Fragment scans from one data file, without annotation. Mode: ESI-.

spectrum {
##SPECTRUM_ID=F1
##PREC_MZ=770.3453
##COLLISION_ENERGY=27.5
| m/z | intensidad |
| ----- | ----- |
| 61.9870 | 100 |
}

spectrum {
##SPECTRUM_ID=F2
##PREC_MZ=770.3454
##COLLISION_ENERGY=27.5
| m/z | intensidad |
| ----- | ----- |
| 61.9870 | 100 |
}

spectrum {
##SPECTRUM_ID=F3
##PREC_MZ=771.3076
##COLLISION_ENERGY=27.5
| m/z | intensidad |
| ----- | ----- |
| 59.0125 | 29 |
| 71.0125 | 34 |
| 73.0283 | 15 |
| 85.0281 | 13 |
| 89.0232 | 23 |
| 101.0231 | 12 |
| 113.0234 | 18 |
| 119.0343 | 6 |
| 121.0284 | 100 |
| 137.0961 | 26 |
| 138.0551 | 10 |
| 161.0450 | 12 |
| 179.0553 | 14 |
| 205.1229 | 19 |
| 263.0770 | 24 |
| 369.1338 | 4 |
| 385.1138 | 95 |
| 386.1180 | 8 |
}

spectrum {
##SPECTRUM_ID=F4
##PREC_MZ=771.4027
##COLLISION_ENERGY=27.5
| m/z | intensidad |
| ----- | ----- |
| 59.0125 | 66 |
| 71.0126 | 49 |
| 73.0282 | 10 |
| 83.0126 | 6 |
| 85.0283 | 22 |
| 89.0232 | 16 |
| 95.0126 | 6 |
| 101.0233 | 25 |
| 113.0234 | 22 |
| 361.2957 | 10 |
| 505.3378 | 6 |
| 523.3504 | 9 |
| 667.3911 | 100 |
| 668.3947 | 19 |
| 685.4010 | 46 |
| 686.4034 | 11 |
| 727.4122 | 29 |
| 728.4167 | 8 |
}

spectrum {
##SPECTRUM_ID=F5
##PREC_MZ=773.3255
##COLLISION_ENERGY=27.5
| m/z | intensidad |
| ----- | ----- |
| 78.9577 | 5 |
| 96.9588 | 100 |
}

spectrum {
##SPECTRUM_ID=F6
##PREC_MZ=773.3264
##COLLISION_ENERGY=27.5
| m/z | intensidad |
| ----- | ----- |
| 78.9578 | 4 |
| 96.9589 | 100 |
}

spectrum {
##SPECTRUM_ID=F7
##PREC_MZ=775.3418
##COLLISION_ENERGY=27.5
| m/z | intensidad |
| ----- | ----- |
| 78.9578 | 5 |
| 79.9560 | 3 |
| 96.9589 | 100 |
}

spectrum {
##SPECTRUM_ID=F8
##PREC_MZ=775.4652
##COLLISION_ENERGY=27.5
| m/z | intensidad |
| ----- | ----- |
| 96.9589 | 100 |
}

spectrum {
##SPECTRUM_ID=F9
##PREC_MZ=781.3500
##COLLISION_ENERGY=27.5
| m/z | intensidad |
| ----- | ----- |
| 55.0175 | 5 |
| 59.0125 | 82 |
| 71.0125 | 42 |
| 73.0282 | 10 |
| 83.0126 | 6 |
| 85.0283 | 19 |
| 89.0233 | 21 |
| 99.0075 | 5 |
| 101.0232 | 27 |
| 113.0232 | 19 |
| 119.0338 | 7 |
| 489.3060 | 7 |
| 533.2944 | 6 |
| 575.3062 | 14 |
| 633.3475 | 21 |
| 651.3615 | 15 |
| 737.3596 | 100 |
| 738.3635 | 23 |
}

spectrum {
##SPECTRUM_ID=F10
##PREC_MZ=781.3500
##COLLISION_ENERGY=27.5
| m/z | intensidad |
| ----- | ----- |
| 55.0175 | 5 |
| 59.0125 | 82 |
| 71.0125 | 42 |
| 73.0282 | 10 |
| 83.0126 | 6 |
| 85.0283 | 19 |
| 89.0233 | 21 |
| 99.0075 | 5 |
| 101.0232 | 27 |
| 113.0232 | 19 |
| 119.0338 | 7 |
| 489.3060 | 7 |
| 533.2944 | 6 |
| 575.3062 | 14 |
| 633.3475 | 21 |
| 651.3615 | 15 |
| 737.3596 | 100 |
| 738.3635 | 23 |
}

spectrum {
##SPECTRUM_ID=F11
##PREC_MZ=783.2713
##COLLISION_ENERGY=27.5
| m/z | intensidad |
| ----- | ----- |
| 137.0234 | 6 |
| 151.0027 | 9 |
| 166.0262 | 35 |
| 181.0498 | 44 |
| 387.1087 | 7 |
| 402.1312 | 6 |
| 417.1552 | 100 |
| 418.1586 | 12 |
}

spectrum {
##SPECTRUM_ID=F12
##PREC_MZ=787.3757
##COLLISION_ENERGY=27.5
| m/z | intensidad |
| ----- | ----- |
| 59.0126 | 18 |
| 71.0125 | 10 |
| 85.0282 | 5 |
| 89.0232 | 7 |
| 101.0234 | 5 |
| 113.0235 | 4 |
| 137.0963 | 16 |
| 239.1287 | 27 |
| 401.1817 | 100 |
| 402.1846 | 9 |
}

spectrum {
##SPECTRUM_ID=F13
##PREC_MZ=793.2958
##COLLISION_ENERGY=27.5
| m/z | intensidad |
| ----- | ----- |
| 99.9246 | 10 |
| 116.9275 | 100 |
| 116.9714 | 5 |
| 117.0183 | 5 |
| 117.9277 | 5 |
}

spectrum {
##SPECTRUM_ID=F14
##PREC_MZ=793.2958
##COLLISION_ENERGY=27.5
| m/z | intensidad |
| ----- | ----- |
| 73.0281 | 3 |
| 99.9246 | 10 |
| 116.9274 | 100 |
| 117.0182 | 6 |
| 117.9275 | 5 |
}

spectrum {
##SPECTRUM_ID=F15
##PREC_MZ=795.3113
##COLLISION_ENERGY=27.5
| m/z | intensidad |
| ----- | ----- |
| 99.9246 | 8 |
| 116.9275 | 100 |
| 116.9712 | 4 |
| 117.9276 | 5 |
}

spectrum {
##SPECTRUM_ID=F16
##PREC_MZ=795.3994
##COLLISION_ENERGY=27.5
| m/z | intensidad |
| ----- | ----- |
| 59.0125 | 100 |
| 141.0161 | 54 |
| 255.2323 | 6 |
| 337.2348 | 4 |
| 397.1360 | 9 |
| 415.1432 | 3 |
}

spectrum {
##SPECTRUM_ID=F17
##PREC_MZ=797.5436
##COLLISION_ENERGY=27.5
| m/z | intensidad |
| ----- | ----- |
| 61.9869 | 8 |
| 96.9589 | 4 |
| 116.9275 | 23 |
| 117.9276 | 11 |
| 118.9251 | 7 |
| 119.9458 | 5 |
| 169.1217 | 5 |
| 265.2173 | 10 |
| 277.2170 | 9 |
| 283.2279 | 100 |
| 283.2631 | 6 |
| 284.2316 | 9 |
}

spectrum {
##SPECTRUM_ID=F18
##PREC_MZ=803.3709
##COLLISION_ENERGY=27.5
| m/z | intensidad |
| ----- | ----- |
| 59.0125 | 100 |
| 71.0125 | 11 |
| 73.0282 | 3 |
| 85.0283 | 5 |
| 101.0232 | 6 |
| 113.0233 | 4 |
| 161.0445 | 4 |
| 315.1813 | 8 |
}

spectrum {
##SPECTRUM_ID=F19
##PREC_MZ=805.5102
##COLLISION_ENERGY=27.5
| m/z | intensidad |
| ----- | ----- |
| 111.0806 | 7 |
| 195.1390 | 4 |
| 277.2175 | 5 |
| 291.1966 | 100 |
| 292.1997 | 9 |
}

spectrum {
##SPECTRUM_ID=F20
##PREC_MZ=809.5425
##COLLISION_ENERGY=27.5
| m/z | intensidad |
| ----- | ----- |
| 125.0963 | 3 |
| 185.1174 | 7 |
| 279.2328 | 5 |
| 293.2124 | 100 |
| 294.2159 | 9 |
}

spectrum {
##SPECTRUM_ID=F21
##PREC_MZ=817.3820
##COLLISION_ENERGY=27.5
| m/z | intensidad |
| ----- | ----- |
| 59.0125 | 100 |
| 96.9918 | 3 |
| 97.0284 | 5 |
| 141.0162 | 64 |
| 277.2170 | 7 |
| 359.2202 | 4 |
| 397.1347 | 15 |
| 437.1264 | 4 |
}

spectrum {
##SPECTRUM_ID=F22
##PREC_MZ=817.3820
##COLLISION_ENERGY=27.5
| m/z | intensidad |
| ----- | ----- |
| 59.0125 | 100 |
| 96.9918 | 3 |
| 97.0284 | 5 |
| 141.0162 | 64 |
| 277.2170 | 7 |
| 359.2202 | 4 |
| 397.1347 | 15 |
| 437.1264 | 4 |
}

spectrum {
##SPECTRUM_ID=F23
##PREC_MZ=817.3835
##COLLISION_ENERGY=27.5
| m/z | intensidad |
| ----- | ----- |
| 59.0125 | 100 |
| 71.0126 | 4 |
| 80.9640 | 5 |
| 141.0160 | 58 |
| 277.2166 | 6 |
| 359.2198 | 5 |
| 397.1352 | 13 |
| 415.1450 | 3 |
}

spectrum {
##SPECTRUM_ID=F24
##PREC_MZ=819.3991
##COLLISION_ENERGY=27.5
| m/z | intensidad |
| ----- | ----- |
| 59.0125 | 100 |
| 71.0126 | 3 |
| 141.0160 | 57 |
| 279.2324 | 7 |
| 361.2354 | 4 |
| 397.1345 | 10 |
| 437.1285 | 4 |
}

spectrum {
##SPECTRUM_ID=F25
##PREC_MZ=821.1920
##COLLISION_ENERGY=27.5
| m/z | intensidad |
| ----- | ----- |
| 151.0025 | 4 |
| 227.0357 | 4 |
| 242.0217 | 8 |
| 243.0293 | 9 |
| 255.0310 | 5 |
| 270.0173 | 12 |
| 271.0245 | 16 |
| 285.0405 | 9 |
| 298.0135 | 4 |
| 299.0195 | 38 |
| 300.0262 | 7 |
| 313.0353 | 36 |
| 314.0432 | 66 |
| 315.0507 | 19 |
| 623.1609 | 100 |
| 624.1650 | 21 |
}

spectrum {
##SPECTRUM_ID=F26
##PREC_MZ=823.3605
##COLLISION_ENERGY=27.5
| m/z | intensidad |
| ----- | ----- |
| 59.0125 | 22 |
| 61.9869 | 7 |
| 71.0125 | 92 |
| 72.9918 | 39 |
| 89.0231 | 18 |
| 101.0233 | 10 |
| 113.0233 | 5 |
| 115.0026 | 50 |
| 133.0132 | 42 |
| 291.1964 | 36 |
| 309.2069 | 100 |
| 310.2109 | 10 |
| 397.1349 | 21 |
| 415.1463 | 22 |
| 707.3499 | 61 |
| 708.3489 | 12 |
| 805.3506 | 15 |
| 823.3580 | 36 |
}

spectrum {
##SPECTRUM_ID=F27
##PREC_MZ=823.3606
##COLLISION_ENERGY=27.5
| m/z | intensidad |
| ----- | ----- |
| 59.0126 | 25 |
| 61.9870 | 7 |
| 71.0125 | 68 |
| 72.9918 | 32 |
| 89.0231 | 20 |
| 101.0233 | 16 |
| 115.0027 | 21 |
| 116.9275 | 16 |
| 133.0133 | 11 |
| 291.1964 | 28 |
| 309.2072 | 100 |
| 310.2104 | 9 |
| 397.1353 | 28 |
| 415.1456 | 23 |
| 707.3490 | 64 |
| 708.3542 | 9 |
| 805.3506 | 16 |
| 823.3638 | 19 |
}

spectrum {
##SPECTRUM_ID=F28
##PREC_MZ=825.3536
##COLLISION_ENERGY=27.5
| m/z | intensidad |
| ----- | ----- |
| 59.0125 | 19 |
| 71.0125 | 46 |
| 83.0127 | 28 |
| 99.0069 | 19 |
| 101.0232 | 26 |
| 112.0154 | 26 |
| 141.0159 | 19 |
| 151.0004 | 19 |
| 166.9951 | 21 |
| 183.0267 | 76 |
| 193.1203 | 19 |
| 227.0169 | 25 |
| 237.1103 | 20 |
| 337.1627 | 22 |
| 379.1738 | 24 |
| 381.1534 | 50 |
| 397.1841 | 100 |
| 399.1636 | 62 |
}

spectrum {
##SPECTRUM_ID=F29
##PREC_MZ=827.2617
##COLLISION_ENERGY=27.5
| m/z | intensidad |
| ----- | ----- |
| 137.0233 | 5 |
| 151.0025 | 7 |
| 166.0262 | 37 |
| 181.0498 | 66 |
| 182.0534 | 3 |
| 387.1084 | 9 |
| 402.1319 | 9 |
| 417.1552 | 100 |
| 418.1585 | 13 |
}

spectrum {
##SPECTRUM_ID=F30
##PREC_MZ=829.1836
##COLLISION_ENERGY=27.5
| m/z | intensidad |
| ----- | ----- |
| 73.0281 | 5 |
| 97.0283 | 4 |
| 111.0076 | 12 |
| 119.0491 | 60 |
| 143.0341 | 12 |
| 163.0392 | 100 |
| 164.0425 | 5 |
| 169.0132 | 17 |
}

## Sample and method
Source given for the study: Opuntia dillenii
MS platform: Q Exactive
Title: Reference metabolome of Opuntia dillenii, several tissues, redundant spectra removed
